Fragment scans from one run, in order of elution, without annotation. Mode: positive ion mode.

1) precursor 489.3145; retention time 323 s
mz,intensity
133.0969,58
147.1132,57
148.0741,241
149.0785,42
161.1288,43
170.0896,38
173.1297,78
175.1458,70
185.1168,72
187.1443,65
189.1620,45
197.1164,74
198.0870,43
199.1439,43
200.1503,39
201.1617,36
203.1386,61
212.1032,71
213.1102,999
214.1130,210
221.1502,52
233.1483,54
274.1405,36
276.1544,66
277.1617,36
379.2969,33
407.2941,56
425.2982,50

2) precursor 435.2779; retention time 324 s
mz,intensity
113.0486,69
121.0379,122
131.0836,69
133.0978,81
139.0475,999
140.0524,99
145.1036,76
146.1019,52
150.1386,64
155.0838,60
183.1011,86
196.0892,61
199.1514,90
203.1395,52
211.1416,84
265.1866,113
279.2248,89
384.0942,56
390.0450,58
397.0621,55
414.2918,73
416.1834,78
417.2659,82
419.3250,81
431.2433,58
432.3014,228
433.2985,67
435.2762,442

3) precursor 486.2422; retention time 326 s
mz,intensity
146.0583,71
164.0683,34
170.0918,20
185.1158,36
197.1146,20
198.0872,101
212.1041,69
213.1100,999
214.1130,147
256.1292,25
274.1397,83
486.2409,23

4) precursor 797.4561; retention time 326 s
mz,intensity
109.0983,70
141.0158,295
149.1308,111
159.0293,93
161.1281,120
163.0587,159
163.1461,111
175.1461,87
189.1604,122
191.1763,106
197.1165,346
201.1608,130
203.1761,375
207.1715,88
215.1759,93
217.1904,198
219.1697,79
221.1865,145
229.1912,104
233.1861,94
247.2018,157
405.3454,173
409.1557,330
423.3555,999
424.3612,280
441.3647,792
442.3694,243
599.3864,84

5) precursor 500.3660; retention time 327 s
mz,intensity
95.0831,79
111.0787,77
128.0684,999
129.0727,110
147.1146,118
177.1225,107
183.0976,190
187.1471,139
191.1776,122
197.1151,355
203.1773,80
211.0944,81
211.1336,226
212.1335,122
215.1362,79
227.1326,106
247.1632,82
320.0306,96
335.7276,81
339.2271,130
357.2355,104
449.3013,101
480.3224,91
497.3053,214
498.2469,86
498.3034,82
498.3337,166
500.3674,98

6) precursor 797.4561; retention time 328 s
mz,intensity
141.0150,72
163.1493,37
177.1627,34
183.1037,36
189.1624,70
195.1698,28
196.1050,30
197.1148,454
198.1207,37
203.1766,67
207.1743,37
217.1913,71
219.1679,30
221.1890,51
229.1888,45
247.2036,40
289.0958,26
356.2894,26
409.1555,999
409.2554,27
410.1615,181
411.1745,29
414.2834,25
423.3551,184
424.3604,60
441.3675,150
442.3665,49
486.2457,29

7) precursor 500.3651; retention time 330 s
mz,intensity
100.0742,69
128.0694,529
177.0742,24
183.1004,89
196.1096,111
197.1154,845
198.1185,135
209.1166,49
210.1262,55
211.1313,999
212.1364,255
213.1422,36
226.1047,83
227.1251,38
233.1527,28
374.1936,200
375.1962,82
376.1943,24
387.1648,107
402.1849,46
431.2453,27
449.2507,39
467.2622,33
500.3683,74

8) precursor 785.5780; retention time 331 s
mz,intensity
121.1038,30
135.1121,26
149.1310,33
159.0867,26
161.1302,28
183.1467,31
197.1159,29
209.1510,26
211.1421,36
221.1499,54
223.1652,33
235.1651,47
243.2036,34
244.2135,26
247.1680,39
261.1765,37
263.1914,83
331.0585,26
339.2640,99
340.2610,55
357.2740,999
358.2754,306
359.2777,33
375.2789,65
376.2814,26
392.2301,25
415.2892,27
520.2883,26

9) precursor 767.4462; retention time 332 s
mz,intensity
109.0973,164
110.0729,152
111.0821,125
129.1025,170
141.0164,425
149.1310,254
163.1452,305
175.1465,183
187.1452,197
189.1620,185
195.1778,171
201.1627,116
203.1764,743
207.1719,253
217.1912,212
219.1653,118
221.1887,210
247.2060,140
315.2607,127
405.3522,168
406.3553,128
423.3562,999
424.3528,487
441.3669,919
442.3674,262
581.3669,144
599.3823,205
600.3839,174

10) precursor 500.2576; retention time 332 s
mz,intensity
100.0745,49
107.0831,52
120.0781,50
128.0684,137
147.1159,47
149.0953,49
161.1300,84
173.1318,90
183.0982,41
185.1269,77
187.1451,63
196.1082,59
197.1148,696
198.1153,96
199.0962,78
210.1273,113
211.1300,999
212.1355,284
219.1411,49
227.0874,194
231.1328,66
374.1905,181
387.1619,61
419.2868,66
437.3025,43
466.2996,45
484.2984,48
500.2544,306

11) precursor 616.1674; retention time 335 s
mz,intensity
498.1446,36
499.1496,12
555.1603,30
557.1529,444
558.1572,215
559.1549,31
614.1708,62
616.1663,999

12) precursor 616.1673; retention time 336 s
mz,intensity
498.1446,35
555.1527,34
556.1613,24
557.1541,523
558.1606,148
559.1592,32
614.1702,63
616.1661,999

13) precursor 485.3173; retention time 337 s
mz,intensity
119.0842,187
133.0979,150
137.0536,136
145.0947,164
147.1150,238
149.1322,160
159.1100,162
171.1114,131
173.1303,531
176.1495,135
183.1026,348
185.1276,262
187.1436,326
189.1324,132
197.1166,999
198.1192,207
205.1185,126
211.0929,123
211.1272,147
213.1128,143
215.1735,118
219.1311,196
233.1470,258
243.1446,140
411.1909,130
421.3032,176
483.3015,179
485.3177,175

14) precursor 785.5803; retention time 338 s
mz,intensity
135.1152,61
145.0968,31
149.1317,30
161.1302,64
175.1463,39
215.1767,44
221.1509,34
229.1555,38
247.1652,60
275.1996,38
309.2531,262
310.2569,86
321.2523,41
337.2497,129
338.2509,31
339.2623,148
340.2648,45
355.2578,469
356.2608,104
357.2732,999
358.2768,336
359.2803,35
373.2675,385
374.2691,138
375.2791,105
391.2758,131
392.2808,53
393.3043,29

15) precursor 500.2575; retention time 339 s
mz,intensity
119.0848,21
121.0993,24
128.0699,37
145.0973,23
147.1144,34
149.0946,21
159.1139,40
161.1304,21
171.1122,24
173.1308,44
175.1457,63
185.1288,46
187.1456,39
189.1604,23
199.1436,35
201.1628,25
211.0949,25
212.1019,288
213.1044,44
217.1549,34
226.1179,76
227.1252,999
228.1282,150
233.1496,32
274.1385,63
419.2871,23
437.2964,48
500.2579,165

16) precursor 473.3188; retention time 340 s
mz,intensity
107.0844,37
109.1010,34
119.0833,43
133.0995,47
135.1148,37
145.0979,51
147.1146,58
149.0936,45
149.1299,50
159.1140,61
161.1298,64
163.1445,47
171.1143,85
173.1300,130
175.1451,151
182.0891,47
183.1001,128
185.1288,61
187.1453,96
193.1535,54
197.1145,999
198.1179,271
199.1217,34
199.1442,71
201.1612,57
233.1501,34
245.1485,46
437.2974,42

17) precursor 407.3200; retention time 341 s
mz,intensity
79.0543,148
84.0787,359
95.0827,129
107.0844,150
129.0993,453
130.0854,848
131.0821,158
135.1162,216
145.1036,134
147.1104,999
148.1161,135
189.1635,136
215.1724,175
309.2521,164
325.2521,468
326.2510,182
331.3036,679
332.3062,892
355.2580,145
357.2758,154
358.3192,275
359.3147,340
360.3210,127
361.3342,350
371.2497,291
404.3207,186
405.3244,273
407.3201,444

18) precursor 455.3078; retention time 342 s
mz,intensity
109.1031,83
119.0826,103
121.0983,93
131.0926,83
133.0996,237
135.1140,143
145.1001,250
147.1138,149
157.1008,127
159.1130,210
161.1315,84
163.1467,236
171.1078,146
173.1296,172
175.1424,125
177.1683,113
183.0995,999
184.1046,82
185.1272,146
189.1608,193
193.1557,91
199.1429,259
201.1625,134
205.1584,119
215.1746,127
271.2030,85
287.2401,92
439.3142,85

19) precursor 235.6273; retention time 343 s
mz,intensity
146.0590,30
147.0419,28
163.0614,41
166.0733,39
169.0877,20
181.0833,72
182.0935,146
183.0992,999
184.1037,154
185.1067,22
196.1078,33
197.1151,318
198.1201,62

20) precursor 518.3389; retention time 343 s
mz,intensity
95.0858,26
110.0552,29
123.1166,32
128.0695,110
145.0965,27
159.1133,51
173.1336,23
180.0993,23
197.1153,27
203.1387,24
205.1193,27
211.1411,37
231.0743,89
241.1032,37
242.1077,100
243.1133,32
303.2276,79
304.1881,23
313.2038,34
325.1050,23
436.2668,23
449.2365,22
464.3000,23
482.3162,89
500.3294,999
501.3315,294
516.3307,28
518.3405,521

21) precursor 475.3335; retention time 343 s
mz,intensity
121.1007,26
133.0995,50
145.1002,25
147.1136,52
159.1149,26
161.1309,49
173.1292,47
175.1441,61
177.1609,33
182.0894,27
183.0985,153
184.1008,78
185.1037,43
185.1307,38
187.1450,63
189.1623,21
191.1013,23
191.1409,29
196.1089,22
197.1152,941
198.1184,999
199.1210,431
200.1267,58
211.0940,115
212.0976,26
219.1347,27
233.1524,34
472.2542,27

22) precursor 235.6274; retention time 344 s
mz,intensity
107.0457,30
120.9565,24
122.0576,30
131.0680,25
138.0801,27
143.0886,34
146.0556,27
147.0412,24
156.0802,24
159.0604,23
163.0571,99
166.0727,50
167.0883,52
168.0732,26
169.0874,52
180.0796,24
181.0826,88
182.0945,129
183.0991,999
183.1349,52
184.1066,252
185.1085,25
197.1166,373
200.0748,27

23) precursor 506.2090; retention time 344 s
mz,intensity
84.0401,45
109.1061,38
119.0844,46
122.1110,38
129.0755,39
147.0438,77
161.1287,107
173.1270,76
187.1465,68
191.1801,135
197.1175,74
211.0964,229
212.1277,38
215.1751,60
219.2104,51
231.1694,44
233.1496,55
235.1577,60
245.1587,38
247.1640,45
257.1490,51
279.1142,65
282.0428,41
297.1882,38
412.3257,53
486.2863,40
490.4181,47
506.2091,999

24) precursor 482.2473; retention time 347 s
mz,intensity
109.0613,21
183.1014,25
184.0840,22
196.1083,92
197.1152,839
198.1173,103
210.1242,54
211.0936,186
211.1306,999
212.0968,23
212.1347,179
276.1729,45
277.1779,29
467.2258,53
482.2462,434

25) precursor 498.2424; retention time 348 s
mz,intensity
182.0932,37
183.1004,308
184.0835,77
184.1011,52
224.1044,44
225.1093,999
226.1134,152

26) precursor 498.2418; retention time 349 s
mz,intensity
182.0990,26
183.0999,347
184.0848,102
224.1030,64
225.1099,999
226.1121,150

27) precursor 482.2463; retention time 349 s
mz,intensity
183.0976,38
196.1100,124
197.1154,999
198.1185,108
210.1221,94
211.0943,92
211.1305,749
212.1361,157
277.1767,34
358.1581,20
467.2240,51
468.2220,23
482.2473,480

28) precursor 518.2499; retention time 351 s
mz,intensity
183.0974,34
196.1082,123
197.1154,999
198.1196,158
211.1314,25

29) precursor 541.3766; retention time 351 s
mz,intensity
96.0439,47
121.0780,46
128.0710,82
130.0836,92
143.0843,71
164.1023,73
166.0845,61
166.1453,62
179.1145,130
180.0989,126
183.0988,65
216.1203,59
225.1189,509
272.1234,57
277.2150,72
283.0446,71
339.2695,53
365.1356,46
396.1805,59
409.3402,54
441.3465,80
443.3648,69
469.3336,61
487.3468,999
488.3534,396
489.3545,54
498.3675,50
541.3761,64

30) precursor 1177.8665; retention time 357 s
mz,intensity
339.2629,62
357.2732,999
358.2765,239
359.2798,29
375.2836,158
376.2868,38
767.5696,25
785.5801,130
786.5842,65

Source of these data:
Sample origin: Mus musculus
Mass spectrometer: impact
Health: healthy
Extract: methanol-water (1:1)
Material: caecum tissue
Method: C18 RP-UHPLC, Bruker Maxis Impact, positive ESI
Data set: SEED Grants - Intestinal FXR agonism protects against colon cancer via secondary metabolites communication
